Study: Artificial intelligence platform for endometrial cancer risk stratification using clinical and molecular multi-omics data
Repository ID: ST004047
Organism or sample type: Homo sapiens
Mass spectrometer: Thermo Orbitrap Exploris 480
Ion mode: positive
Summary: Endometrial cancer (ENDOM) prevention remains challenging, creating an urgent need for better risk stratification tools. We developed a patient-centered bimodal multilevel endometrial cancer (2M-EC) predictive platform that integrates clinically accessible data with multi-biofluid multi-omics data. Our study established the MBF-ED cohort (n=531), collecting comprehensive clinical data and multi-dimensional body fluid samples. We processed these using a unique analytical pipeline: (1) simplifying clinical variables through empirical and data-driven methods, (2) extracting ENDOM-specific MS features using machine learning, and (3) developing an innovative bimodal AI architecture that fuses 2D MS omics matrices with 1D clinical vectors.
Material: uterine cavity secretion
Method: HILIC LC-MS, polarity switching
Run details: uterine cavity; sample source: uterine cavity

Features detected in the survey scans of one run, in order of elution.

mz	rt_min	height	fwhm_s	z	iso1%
772.584	2.00	3.5e6	15	-	-
342.212	2.00	3.1e6	24	-	-
770.567	2.00	2.1e6	17	-	-
640.409	2.00	1.2e6	20	-	-
530.040	2.00	9.4e5	15	-	-
536.328	2.00	8.1e5	20	-	-
759.977	2.00	6.4e5	15	-	-
307.175	2.00	6.0e5	15	-	-
242.284	2.01	2.3e6	13	1	17
180.175	2.01	2.3e6	9	-	-
167.093	2.01	2.3e6	17	-	-
198.185	2.01	2.2e6	9	-	-
244.191	2.01	1.8e6	10	-	-
746.604	2.01	1.1e6	16	1	53
266.173	2.01	1.1e6	9	-	-
130.065	2.01	9.2e5	16	-	-
283.123	2.01	8.5e5	17	-	-
124.087	2.01	8.4e5	16	-	-
548.336	2.01	8.3e5	21	-	-
163.148	2.01	7.5e5	9	-	-
114.091	2.01	7.4e5	38	-	-
790.550	2.01	6.5e5	3	-	-
181.159	2.01	6.3e5	7	-	-
909.655	2.01	6.3e5	4	-	-
199.189	2.01	5.9e5	5	-	-
506.356	2.02	1.3e6	14	-	-
859.578	2.02	1.3e6	10	-	-
750.015	2.03	6.1e6	21	2	52
744.590	2.03	3.1e6	15	1	46
505.687	2.03	2.8e6	20	-	-
579.398	2.03	2.4e6	9	-	-
798.533	2.03	2.1e6	15	1	38
771.572	2.03	1.1e6	17	-	-
500.011	2.03	9.4e5	23	-	-
794.509	2.03	6.6e5	17	-	-
262.063	2.03	5.9e5	18	-	-
87.055	2.03	5.6e5	5	-	-
448.342	2.04	1.6e6	36	-	-
84.621	2.04	1.1e6	15	-	-
712.465	2.04	6.1e5	3	-	-
783.021	2.04	5.7e5	14	-	-
84.510	2.05	2.3e6	7	-	-
591.358	2.05	1.8e6	18	1	29
598.452	2.05	1.5e6	9	-	-
84.062	2.05	1.2e6	10	-	-
603.083	2.05	6.3e5	13	3	98
106.065	2.05	6.0e5	17	-	-
539.414	2.05	6.0e5	13	-	-
452.797	2.05	5.6e5	3	-	-
189.644	2.05	5.5e5	16	-	-
84.398	2.06	6.2e6	15	-	-
797.529	2.06	3.5e6	17	-	-
785.543	2.06	2.0e6	15	1	54
429.377	2.06	1.8e6	32	-	-
181.097	2.06	6.9e5	16	-	-
122.071	2.06	6.3e5	36	-	-
509.334	2.06	6.1e5	13	-	-
579.064	2.07	1.7e6	17	-	-
742.538	2.07	1.2e6	15	1	47
96.081	2.07	7.8e5	13	-	-
601.518	2.07	7.4e5	19	-	-
150.077	2.07	6.4e5	16	-	-
580.354	2.07	5.6e5	32	-	-
282.120	2.08	6.6e6	16	-	-
208.170	2.08	2.3e6	60	-	-
518.317	2.08	1.8e6	34	-	-
154.123	2.08	1.8e6	10	-	-
529.706	2.08	1.1e6	4	-	-
360.222	2.08	7.2e5	24	-	-
343.215	2.08	7.1e5	13	-	-
136.087	2.08	7.1e5	20	-	-
500.346	2.08	7.0e5	17	-	-
130.159	2.08	6.1e5	17	-	-
102.055	2.08	5.9e5	18	-	-
302.306	2.08	5.8e5	29	-	-
692.406	2.09	2.2e6	20	-	-
230.073	2.09	9.6e5	13	-	-
630.319	2.09	6.5e5	4	-	-
312.363	2.11	1.1e6	11	-	-
85.029	2.11	6.0e5	7	-	-
786.042	2.12	1.3e6	19	-	-
84.062	2.12	1.1e6	7	-	-
721.478	2.12	8.2e5	13	-	-
174.149	2.12	6.8e5	9	-	-
211.062	2.12	5.8e5	16	-	-
212.237	2.13	1.6e6	11	-	-
508.330	2.13	1.5e6	26	-	-
610.391	2.13	1.3e6	18	-	-
185.077	2.13	8.6e5	17	-	-
515.022	2.13	7.1e5	14	-	-
580.388	2.13	6.1e5	21	-	-
388.163	2.13	5.9e5	5	-	-
348.723	2.13	5.8e5	7	-	-
746.568	2.14	2.3e6	13	1	48
245.186	2.14	8.9e5	17	-	-
449.345	2.14	7.3e5	44	-	-
340.357	2.15	1.2e6	12	-	-
613.341	2.15	8.6e5	15	-	-
275.131	2.15	7.5e5	28	-	-
90.055	2.15	6.5e5	41	-	-
122.081	2.15	5.9e5	26	-	-
284.332	2.16	1.7e6	13	-	-
268.300	2.16	1.2e6	24	-	-
544.381	2.16	1.1e6	13	3	96
204.105	2.16	1.0e6	19	-	-
147.055	2.16	5.8e5	13	-	-
737.447	2.16	5.5e5	6	-	-
428.374	2.17	5.5e6	45	-	-
210.058	2.17	4.7e6	23	-	-
413.324	2.17	1.4e6	12	-	-
387.304	2.17	9.8e5	25	-	-
358.228	2.17	7.1e5	6	-	-
718.575	2.17	6.9e5	20	1	56
693.409	2.17	6.8e5	19	-	-
744.554	2.18	4.5e6	11	1	45
450.358	2.18	7.5e5	22	-	-
452.296	2.19	9.3e5	13	-	-
81.395	2.20	1.3e6	13	-	-
562.343	2.20	1.2e6	31	-	-
515.355	2.20	8.9e5	7	-	-
514.687	2.20	8.5e5	5	-	-
190.090	2.20	6.9e5	11	-	-
81.507	2.20	6.1e5	11	-	-
771.527	2.22	5.4e6	17	2	74
412.321	2.22	4.6e6	11	-	-
174.066	2.22	1.8e6	62	-	-
140.082	2.22	1.4e6	13	-	-
773.031	2.22	1.2e6	11	-	-
288.254	2.22	1.0e6	45	-	-
520.362	2.23	3.9e6	11	3	65
201.087	2.23	1.3e6	7	-	-
453.369	2.23	1.2e6	9	-	-
781.993	2.23	5.7e5	7	-	-
770.510	2.24	1.4e6	10	-	-
718.537	2.24	9.0e5	13	1	49
768.495	2.24	7.2e5	8	-	-
172.206	2.24	6.9e5	18	-	-
594.408	2.24	5.9e5	15	-	-
772.530	2.25	2.4e6	19	-	-
752.521	2.25	1.1e6	8	1	52
466.374	2.25	7.4e5	15	-	-
422.348	2.25	7.3e5	17	-	-
848.559	2.25	5.7e5	6	-	-
270.073	2.26	1.4e6	9	-	-
162.066	2.26	9.7e5	18	-	-
384.359	2.27	1.2e6	15	-	-
112.087	2.27	8.7e5	16	-	-
433.368	2.27	7.9e5	11	-	-
256.300	2.27	6.5e5	11	-	-
333.145	2.28	3.9e6	45	-	-
235.119	2.28	2.7e6	13	-	-
665.245	2.28	8.9e5	27	-	-
824.580	2.28	8.5e5	16	-	-
547.219	2.28	6.2e5	25	-	-
628.537	2.28	5.7e5	18	-	-
593.740	2.29	1.6e6	10	3	83
535.706	2.30	9.0e5	15	-	-
247.094	2.30	6.3e5	27	-	-
340.108	2.30	6.2e5	15	-	-
545.050	2.30	5.8e5	11	-	-
704.522	2.32	2.4e6	11	-	-
800.580	2.32	1.7e6	13	1	39
112.896	2.32	1.7e6	8	-	-
736.433	2.32	1.4e6	16	1	38
808.057	2.32	1.2e6	16	-	-
654.417	2.32	9.3e5	21	-	-
95.061	2.32	8.8e5	18	-	-
462.343	2.32	8.5e5	11	-	-
415.358	2.32	7.3e5	17	-	-
284.295	2.32	6.1e5	13	-	-
640.551	2.32	6.0e5	7	-	-
285.290	2.32	5.5e5	13	-	-
798.566	2.33	2.1e6	9	1	56
474.309	2.33	5.9e5	25	-	-
258.280	2.34	2.2e6	5	1	18
570.421	2.35	5.3e6	8	1	31
535.372	2.35	1.5e6	17	-	-
252.110	2.35	1.4e6	11	-	-
881.591	2.35	1.3e6	9	2	71
240.269	2.35	1.3e6	14	-	-
635.385	2.35	1.1e6	17	1	41
705.526	2.35	1.0e6	9	-	-
359.273	2.35	9.8e5	17	-	-
503.410	2.35	8.9e5	20	-	-
277.217	2.35	7.7e5	15	-	-
447.347	2.35	6.8e5	19	-	-
814.560	2.36	2.2e6	10	-	-
707.541	2.36	1.4e6	8	1	26
320.295	2.36	1.2e6	5	-	-
684.435	2.36	1.2e6	13	1	45
510.400	2.36	9.8e5	19	-	-
521.420	2.36	9.3e5	33	-	-
501.394	2.36	7.2e5	24	-	-
657.367	2.36	7.0e5	17	-	-
578.486	2.36	6.0e5	28	-	-
372.244	2.37	1.4e6	9	-	-
774.562	2.37	9.2e5	9	1	37
228.269	2.37	6.1e5	12	-	-
137.046	2.38	1.3e6	15	-	-
96.922	2.38	6.1e5	20	-	-
